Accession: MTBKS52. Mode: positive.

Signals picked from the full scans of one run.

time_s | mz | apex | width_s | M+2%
853 | 1145.730 | 2.0e1 | 5 | -
853 | 1806.135 | 1.9e1 | 3 | -
853 | 810.392 | 1.7e1 | 4 | -
854 | 667.400 | 7.2e1 | 7 | -
854 | 505.362 | 6.0e1 | 6 | -
854 | 269.089 | 5.7e1 | 4 | -
854 | 1422.951 | 4.6e1 | 4 | -
854 | 1478.849 | 4.3e1 | 4 | -
854 | 737.436 | 3.9e1 | 6 | -
854 | 686.430 | 3.0e1 | 4 | -
854 | 569.330 | 2.4e1 | 4 | -
854 | 651.421 | 2.4e1 | 4 | -
854 | 768.900 | 2.0e1 | 4 | -
854 | 1579.792 | 2.0e1 | 3 | -
854 | 1475.842 | 2.0e1 | 7 | -
854 | 526.440 | 1.8e1 | 12 | -
854 | 1516.871 | 1.6e1 | 5 | -
854 | 627.361 | 7.0e1 | 5 | -
854 | 691.419 | 3.5e1 | 5 | -
854 | 831.312 | 3.2e1 | 4 | -
854 | 609.372 | 3.0e1 | 5 | -
854 | 770.389 | 2.5e1 | 5 | -
854 | 849.311 | 1.8e1 | 4 | -
854 | 158.970 | 1.7e1 | 6 | -
854 | 744.876 | 1.7e1 | 3 | -
855 | 803.364 | 2.4e1 | 3 | -
855 | 798.538 | 3.9e1 | 3 | -
855 | 632.418 | 2.7e1 | 7 | -
856 | 736.460 | 7.3e1 | 6 | -
856 | 435.287 | 2.3e1 | 5 | -
856 | 653.302 | 1.8e1 | 4 | -
856 | 1097.154 | 3.9e1 | 4 | -
856 | 223.991 | 3.2e1 | 10 | -
856 | 754.529 | 3.0e1 | 4 | -
856 | 662.400 | 2.5e1 | 4 | -
856 | 386.694 | 2.5e1 | 9 | -
856 | 352.324 | 2.4e1 | 5 | -
857 | 807.405 | 6.0e1 | 4 | -
857 | 769.389 | 5.7e1 | 5 | -
857 | 1445.920 | 5.4e1 | 6 | -
